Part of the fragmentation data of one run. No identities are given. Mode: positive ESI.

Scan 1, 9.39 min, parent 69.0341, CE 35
{"peaks": [[53.003,307],[53.129,115],[54.072,135],[57.619,112],[60.291,112],[60.344,141],[62.622,138],[62.719,111],[64.990,97],[65.002,119],[65.047,115],[65.169,203],[69.034,999]]}

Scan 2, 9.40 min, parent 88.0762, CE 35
{"peaks": [[70.038,17],[70.066,30],[72.045,9],[77.015,7],[88.076,999]]}

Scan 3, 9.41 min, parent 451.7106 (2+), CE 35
{"peaks": [[65.125,69],[70.066,590],[72.081,138],[84.045,107],[84.081,214],[86.061,649],[86.097,147],[101.071,341],[110.072,101],[129.066,186],[129.102,275],[143.082,217],[167.081,70],[171.077,162],[175.119,76],[188.103,85],[251.103,74],[312.166,80],[329.193,160],[340.931,74],[355.683,177],[356.185,71],[378.295,72],[387.682,999],[388.182,324],[412.231,85],[597.310,156],[598.309,69]]}

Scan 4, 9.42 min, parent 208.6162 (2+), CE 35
{"peaks": [[60.045,999],[70.066,392],[87.045,94],[89.071,54],[112.087,60],[114.103,56],[115.087,52],[116.071,64],[117.066,378],[123.055,134],[127.087,161],[129.102,50],[136.590,227],[139.087,52],[140.082,55],[145.061,185],[149.060,48],[155.082,47],[158.092,116],[175.119,875],[204.826,63],[215.114,66],[254.161,46],[255.145,110],[272.172,516],[273.175,62],[312.167,51],[329.193,367]]}

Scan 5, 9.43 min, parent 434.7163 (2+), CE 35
{"peaks": [[70.066,999],[84.045,79],[84.081,79],[86.061,241],[86.097,76],[110.072,70],[127.087,73],[129.103,102],[141.102,72],[143.082,78],[147.076,73],[155.082,64],[169.097,124],[171.077,171],[197.103,161],[203.146,141],[242.114,82],[244.129,159],[304.871,140],[361.683,227],[362.185,65],[414.199,89],[427.239,189],[455.236,222],[456.239,72],[597.311,106],[625.306,289],[626.308,89]]}

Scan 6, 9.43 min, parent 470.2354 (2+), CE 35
{"peaks": [[70.066,999],[86.061,252],[90.055,260],[115.087,98],[141.102,109],[143.082,80],[147.076,463],[169.097,183],[171.076,317],[188.103,105],[197.103,348],[214.130,170],[242.113,132],[313.156,88],[315.166,126],[339.166,96],[361.683,320],[362.184,153],[397.201,210],[397.703,91],[425.712,98],[427.241,312],[455.236,358],[485.235,166],[597.310,255],[625.305,582],[626.308,186],[765.401,93]]}

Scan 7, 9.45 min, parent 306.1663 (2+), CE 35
{"peaks": [[70.066,999],[84.045,107],[101.071,141],[110.072,36],[112.087,35],[115.087,73],[127.087,674],[128.090,33],[132.011,40],[140.082,54],[155.082,292],[158.093,56],[159.077,38],[168.077,41],[175.119,153],[212.139,68],[217.082,40],[226.119,40],[255.145,77],[269.142,69],[272.172,62],[277.656,128],[312.167,67],[329.193,372],[386.214,66],[440.224,167],[457.252,378],[458.255,57]]}

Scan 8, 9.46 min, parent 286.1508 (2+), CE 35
{"peaks": [[70.066,299],[84.045,53],[112.087,74],[115.087,68],[116.071,196],[127.087,99],[129.066,20],[140.082,20],[154.061,114],[155.082,40],[158.093,55],[175.119,83],[181.097,25],[209.092,23],[224.103,28],[226.119,27],[227.103,151],[241.130,23],[251.114,41],[252.098,84],[255.145,33],[257.143,19],[268.141,37],[269.124,100],[286.151,999],[329.193,26],[416.225,104],[417.228,20]]}

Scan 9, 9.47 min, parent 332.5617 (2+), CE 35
{"peaks": [[70.066,56],[84.081,38],[97.029,135],[106.029,40],[123.056,999],[124.059,45],[129.102,49],[136.062,879],[202.108,37],[232.083,44],[244.133,32],[348.070,89],[428.036,61]]}

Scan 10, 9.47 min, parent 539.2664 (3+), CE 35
{"peaks": [[127.087,316],[129.102,596],[143.082,594],[171.077,794],[226.155,345],[244.166,999],[295.656,617],[301.187,856],[352.678,298],[372.223,691],[442.727,492],[443.229,278],[501.251,729],[501.586,672],[528.314,691],[590.301,391],[618.300,356],[643.340,939],[644.345,295],[694.851,505],[695.350,435],[704.346,391],[714.381,319],[732.342,335],[751.373,460],[751.875,476],[771.400,474],[884.445,325]]}

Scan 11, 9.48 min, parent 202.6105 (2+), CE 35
{"peaks": [[60.045,229],[60.239,96],[64.975,102],[64.977,91],[65.050,95],[65.092,92],[84.045,236],[84.081,532],[85.049,115],[90.056,168],[102.092,168],[128.071,130],[129.102,818],[130.087,149],[140.107,254],[156.066,999],[184.108,92],[186.113,119],[208.066,95],[209.093,120],[218.150,201],[226.119,216],[244.130,125],[264.345,91],[282.442,96],[300.193,230],[317.218,193],[346.540,91]]}

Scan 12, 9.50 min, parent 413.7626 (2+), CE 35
{"peaks": [[70.066,999],[84.081,190],[86.061,78],[86.097,887],[87.100,59],[104.071,64],[110.072,145],[120.081,594],[127.087,293],[129.102,486],[147.113,81],[155.082,144],[156.077,138],[171.076,64],[187.108,64],[195.113,60],[226.155,376],[233.165,510],[234.168,86],[244.166,526],[261.160,82],[274.681,93],[283.687,249],[284.188,101],[323.207,169],[469.313,112],[566.365,414],[567.368,116]]}

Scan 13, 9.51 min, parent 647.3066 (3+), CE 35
{"peaks": [[143.081,61],[155.082,62],[169.108,92],[171.076,152],[175.119,51],[197.103,84],[230.077,137],[255.145,90],[284.160,53],[300.118,75],[312.167,79],[329.194,85],[409.184,91],[426.210,244],[441.293,58],[598.258,134],[599.262,51],[641.629,73],[641.965,73],[642.301,65],[647.303,999],[671.831,146],[672.335,97],[743.386,112],[757.853,125],[758.354,134],[1042.499,114],[1043.499,52]]}

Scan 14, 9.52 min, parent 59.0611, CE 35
{"peaks": [[54.053,7],[54.077,9],[56.026,8],[56.046,11],[59.061,999]]}

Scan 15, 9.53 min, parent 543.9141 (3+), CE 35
{"peaks": [[115.087,264],[127.087,311],[129.102,397],[136.062,350],[143.082,434],[145.061,841],[155.081,258],[171.076,999],[173.056,634],[204.399,268],[255.145,404],[300.118,437],[312.166,345],[329.193,724],[372.197,376],[460.234,801],[628.313,415],[628.815,378],[630.340,403],[671.829,647],[672.331,492],[672.830,252],[729.344,787],[729.848,703],[730.347,279],[743.385,697],[758.356,313],[1042.495,439]]}

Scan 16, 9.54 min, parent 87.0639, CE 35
{"peaks": [[68.050,51],[69.034,999],[70.038,110]]}

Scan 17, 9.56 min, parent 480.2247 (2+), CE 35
{"peaks": [[70.066,999],[84.081,271],[86.061,408],[86.097,177],[101.072,432],[112.087,126],[127.087,180],[129.066,276],[129.102,638],[143.081,142],[145.061,186],[155.082,199],[171.076,221],[173.056,318],[186.124,249],[189.087,120],[190.098,140],[201.124,135],[223.064,141],[244.093,126],[244.129,125],[299.062,194],[299.172,198],[448.198,123],[533.233,196],[533.734,127],[588.300,340],[589.303,133]]}

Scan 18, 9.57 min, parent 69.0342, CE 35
{"peaks": [[51.243,28],[53.003,233],[54.651,27],[58.402,25],[60.684,23],[65.310,25],[65.384,29],[65.430,24],[65.451,24],[65.476,24],[66.646,23],[69.034,999]]}

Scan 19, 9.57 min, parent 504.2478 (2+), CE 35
{"peaks": [[70.066,999],[84.045,109],[84.081,115],[86.061,300],[86.097,182],[102.055,120],[110.072,133],[127.087,145],[129.102,242],[130.050,203],[133.061,104],[143.082,117],[148.060,462],[155.081,147],[171.077,313],[197.103,478],[203.249,193],[214.129,250],[228.134,102],[241.129,162],[244.093,144],[260.124,375],[304.883,118],[357.177,247],[374.691,294],[623.325,282],[651.320,494],[652.324,133]]}

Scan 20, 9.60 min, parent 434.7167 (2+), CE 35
{"peaks": [[70.066,999],[84.081,102],[86.061,280],[86.097,90],[104.071,81],[127.087,82],[129.102,174],[130.050,70],[141.102,77],[143.082,93],[147.076,114],[155.081,92],[169.097,91],[171.077,190],[188.103,73],[197.103,204],[214.130,112],[242.114,60],[244.130,224],[361.682,130],[362.184,74],[414.198,95],[427.241,190],[428.243,70],[455.236,174],[597.310,140],[625.306,277],[626.306,83]]}

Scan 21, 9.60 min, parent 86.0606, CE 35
{"peaks": [[68.050,69],[69.034,999],[86.061,323]]}

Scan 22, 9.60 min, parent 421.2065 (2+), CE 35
{"peaks": [[60.454,67],[60.486,71],[60.495,71],[70.066,999],[72.630,69],[74.061,102],[74.903,73],[84.081,221],[86.061,97],[92.554,72],[95.877,72],[104.071,78],[110.072,119],[127.087,999],[128.071,115],[129.102,254],[145.097,131],[147.077,68],[155.082,453],[155.369,67],[169.097,91],[171.077,248],[177.790,75],[200.056,74],[226.119,98],[304.877,99],[614.317,84],[687.328,139]]}

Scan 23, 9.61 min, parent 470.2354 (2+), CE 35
{"peaks": [[70.066,999],[86.061,251],[90.055,248],[141.102,107],[143.082,86],[147.076,481],[155.081,80],[169.097,140],[171.076,268],[197.103,347],[212.095,106],[214.130,171],[242.113,98],[313.156,77],[315.166,150],[347.685,97],[361.682,366],[362.183,117],[383.203,79],[397.201,181],[425.711,85],[427.241,312],[455.236,326],[485.235,151],[597.310,244],[625.305,619],[626.308,194],[765.398,103]]}

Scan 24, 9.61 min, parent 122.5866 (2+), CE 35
{"peaks": [[50.323,46],[56.149,52],[58.769,49],[61.495,41],[62.606,40],[62.708,46],[65.182,48],[65.185,42],[65.190,41],[65.274,46],[67.842,42],[67.857,52],[70.066,999],[70.611,44],[70.615,52],[71.879,43],[76.727,45],[76.757,57],[76.773,52],[80.050,118],[80.219,45],[84.081,782],[88.843,44],[111.356,46],[130.086,259],[140.854,43],[206.303,94],[223.799,43]]}

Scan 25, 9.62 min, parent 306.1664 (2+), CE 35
{"peaks": [[70.066,999],[84.045,126],[84.081,120],[101.071,138],[127.087,604],[129.102,70],[130.050,88],[131.082,85],[140.082,68],[155.081,320],[158.093,79],[159.077,164],[171.077,76],[172.108,74],[175.119,271],[177.087,115],[189.087,162],[201.087,69],[217.082,113],[255.146,155],[269.142,68],[272.172,101],[277.656,104],[306.164,63],[329.193,358],[439.244,63],[440.226,181],[457.252,303]]}

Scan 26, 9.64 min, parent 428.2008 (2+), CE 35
{"peaks": [[70.066,999],[75.056,137],[84.045,140],[84.081,147],[86.061,144],[90.055,952],[102.055,246],[110.072,137],[124.039,111],[127.087,270],[129.103,312],[136.062,302],[141.066,425],[147.113,127],[155.082,151],[159.077,446],[169.061,223],[186.088,128],[187.071,349],[226.155,132],[244.129,185],[244.166,905],[255.145,111],[278.147,375],[329.193,413],[458.235,255],[555.288,174],[669.332,145]]}

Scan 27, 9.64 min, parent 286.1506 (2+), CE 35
{"peaks": [[70.066,202],[84.045,33],[110.071,14],[112.087,59],[113.071,14],[115.087,44],[116.071,148],[127.087,72],[154.061,93],[155.081,26],[157.108,13],[158.092,40],[175.119,56],[181.097,27],[209.092,25],[224.103,27],[226.119,30],[227.103,109],[241.130,17],[251.114,33],[252.098,80],[255.145,20],[257.143,19],[268.140,41],[269.124,87],[286.151,999],[329.193,17],[416.225,72]]}

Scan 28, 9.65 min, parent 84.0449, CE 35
{"peaks": [[56.050,385],[84.045,999]]}

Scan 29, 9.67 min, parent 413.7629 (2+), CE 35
{"peaks": [[70.066,968],[84.081,228],[86.061,95],[86.097,999],[104.071,205],[110.072,107],[120.081,881],[126.055,98],[127.087,177],[129.102,549],[147.113,70],[155.082,121],[156.077,82],[226.155,663],[227.158,75],[233.165,664],[234.168,120],[244.165,567],[261.160,127],[274.681,83],[283.687,466],[284.188,164],[323.208,222],[324.210,67],[438.272,79],[469.314,200],[566.366,507],[567.368,186]]}

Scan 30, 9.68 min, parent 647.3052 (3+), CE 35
{"peaks": [[140.082,48],[155.082,56],[169.109,78],[171.076,101],[197.103,84],[202.807,55],[255.145,54],[284.161,54],[300.119,47],[304.872,51],[312.167,78],[329.193,62],[354.225,51],[409.183,80],[426.209,284],[427.213,53],[598.258,99],[641.631,75],[641.965,44],[647.306,999],[671.829,170],[672.332,104],[672.831,45],[743.387,102],[744.387,48],[757.856,167],[758.355,123],[1042.499,71]]}

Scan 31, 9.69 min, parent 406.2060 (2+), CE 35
{"peaks": [[70.066,999],[71.069,72],[84.081,98],[86.061,248],[86.097,60],[127.087,153],[129.102,173],[143.082,69],[155.082,132],[171.077,187],[187.108,954],[188.103,70],[188.111,67],[197.103,274],[204.981,69],[214.130,118],[242.114,73],[244.129,90],[258.145,59],[304.868,92],[322.176,71],[357.177,154],[427.241,288],[428.245,67],[455.237,260],[456.237,90],[597.310,97],[625.301,153]]}

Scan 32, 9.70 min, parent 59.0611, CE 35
{"peaks": [[58.066,24],[59.061,999]]}

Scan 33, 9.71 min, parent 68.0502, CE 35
{"peaks": [[50.608,13],[53.003,90],[54.130,21],[56.116,13],[56.222,15],[58.214,20],[58.251,12],[60.432,16],[60.434,14],[62.712,15],[62.779,13],[62.782,12],[64.317,13],[65.271,14],[68.050,999]]}

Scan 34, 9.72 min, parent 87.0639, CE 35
{"peaks": [[68.050,51],[69.034,999],[70.038,110]]}

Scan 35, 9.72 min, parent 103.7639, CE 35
{"peaks": [[69.034,215],[86.061,257],[87.045,999]]}

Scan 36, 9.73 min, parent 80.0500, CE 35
{"peaks": [[53.003,955],[54.168,488],[54.450,464],[56.448,480],[56.478,418],[56.491,437],[57.679,512],[58.572,496],[60.757,489],[60.768,585],[60.794,597],[63.999,489],[65.655,463],[80.050,999]]}

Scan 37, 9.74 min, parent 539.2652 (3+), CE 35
{"peaks": [[120.081,425],[127.087,473],[129.103,724],[143.082,723],[147.113,335],[171.077,817],[244.165,976],[295.656,582],[299.062,484],[300.063,363],[301.059,405],[301.188,933],[372.223,846],[442.728,774],[443.228,360],[501.251,750],[501.585,701],[528.314,709],[590.304,367],[643.340,999],[644.343,493],[694.848,397],[695.352,472],[704.347,666],[732.341,655],[751.368,408],[751.874,401],[771.399,559]]}

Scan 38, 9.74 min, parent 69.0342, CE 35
{"peaks": [[51.389,18],[53.003,207],[53.998,34],[55.986,18],[58.194,16],[58.227,22],[60.413,20],[60.427,18],[65.187,16],[65.192,16],[65.239,21],[65.262,21],[69.034,999]]}

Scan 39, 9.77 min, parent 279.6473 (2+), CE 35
{"peaks": [[57.071,56],[67.903,31],[70.066,239],[84.081,89],[102.055,69],[127.087,155],[129.103,119],[130.087,77],[141.102,31],[147.113,90],[149.023,999],[150.027,82],[155.081,51],[206.552,39],[244.117,41],[251.136,77],[258.145,38],[262.128,203],[304.874,31],[333.176,32],[404.215,93]]}

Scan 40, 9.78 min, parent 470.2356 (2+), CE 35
{"peaks": [[70.066,999],[86.061,243],[87.045,94],[90.055,176],[104.071,228],[110.072,88],[120.081,142],[127.087,107],[129.102,144],[147.077,280],[169.097,122],[171.076,222],[188.103,106],[197.103,225],[214.130,133],[242.114,117],[244.165,89],[315.166,109],[361.684,247],[362.185,112],[397.201,107],[427.241,251],[455.237,194],[485.235,95],[597.310,184],[625.307,385],[626.308,159],[793.397,88]]}

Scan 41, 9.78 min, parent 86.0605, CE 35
{"peaks": [[68.050,42],[69.034,999],[86.061,366]]}

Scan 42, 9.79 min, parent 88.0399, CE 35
{"peaks": [[70.038,999],[71.038,217],[73.949,177],[74.052,207]]}

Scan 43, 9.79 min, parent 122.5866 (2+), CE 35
{"peaks": [[70.066,999],[77.055,43],[84.081,766],[85.085,31],[130.086,270],[153.102,42]]}

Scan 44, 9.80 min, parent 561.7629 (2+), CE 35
{"peaks": [[84.045,240],[84.081,259],[86.060,557],[102.055,267],[127.087,409],[129.102,389],[143.082,252],[155.082,222],[171.076,664],[183.113,269],[187.071,189],[201.087,205],[201.123,242],[205.650,229],[211.108,419],[228.135,275],[244.093,254],[260.124,999],[268.129,386],[298.643,243],[304.877,210],[329.157,524],[357.177,768],[432.203,284],[499.224,270],[694.363,272],[766.345,959],[767.348,356]]}

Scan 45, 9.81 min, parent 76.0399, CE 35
{"peaks": [[55.138,174],[60.376,230],[62.735,243],[65.090,187],[65.136,230],[66.634,185],[73.556,208],[76.040,999]]}

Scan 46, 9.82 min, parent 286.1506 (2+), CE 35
{"peaks": [[70.066,278],[71.069,16],[84.045,46],[110.072,71],[112.087,59],[115.087,56],[116.071,160],[127.087,106],[154.061,99],[155.082,45],[156.077,24],[157.108,19],[158.093,48],[175.119,68],[181.097,28],[209.092,23],[224.103,24],[226.119,39],[227.103,129],[241.129,17],[251.114,42],[252.098,74],[255.145,30],[268.141,37],[269.124,97],[286.151,999],[329.193,30],[416.225,102]]}

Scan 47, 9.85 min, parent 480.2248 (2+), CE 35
{"peaks": [[70.029,115],[70.066,554],[84.081,230],[86.061,351],[101.071,521],[127.050,181],[127.087,169],[129.066,347],[129.102,999],[145.061,277],[155.081,184],[171.076,303],[173.056,537],[186.124,248],[189.087,196],[199.071,152],[204.454,122],[216.098,150],[244.093,264],[294.653,178],[295.155,104],[299.062,128],[299.171,433],[304.877,163],[414.197,152],[570.289,135],[588.298,525],[589.302,200]]}

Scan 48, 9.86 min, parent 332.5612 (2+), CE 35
{"peaks": [[65.206,40],[70.066,190],[84.045,44],[84.081,148],[87.056,47],[97.029,126],[102.056,75],[106.029,40],[115.051,48],[123.055,968],[124.059,56],[129.102,244],[130.050,60],[130.087,87],[133.061,45],[136.062,999],[147.113,93],[158.093,46],[159.077,81],[175.119,82],[187.071,76],[201.087,73],[202.107,43],[226.120,36],[244.133,88],[304.874,39],[348.071,87],[428.036,66]]}

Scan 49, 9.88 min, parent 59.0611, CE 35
{"peaks": [[58.066,19],[59.035,8],[59.061,999]]}

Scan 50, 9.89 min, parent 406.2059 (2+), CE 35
{"peaks": [[67.833,60],[70.066,999],[81.053,59],[84.045,58],[84.081,133],[86.061,250],[86.097,87],[104.071,114],[127.087,160],[129.102,200],[133.061,150],[139.676,58],[155.082,105],[171.077,129],[187.108,547],[189.087,60],[197.103,218],[203.248,87],[214.130,74],[225.123,112],[244.129,82],[304.873,242],[322.177,74],[357.177,86],[427.242,159],[455.236,165],[512.209,68],[625.303,71]]}

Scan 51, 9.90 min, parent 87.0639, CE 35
{"peaks": [[68.050,54],[69.034,999],[70.038,99]]}

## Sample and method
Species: Bacteroides thetaiotaomicron
Mass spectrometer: Thermo Q-Exactive HF
Strain: ATCC 29148
Treatment: 13C-labelled inulin tracer
Time: 24 h
Material: microbial cells
Method: HILIC-HRMS
Project: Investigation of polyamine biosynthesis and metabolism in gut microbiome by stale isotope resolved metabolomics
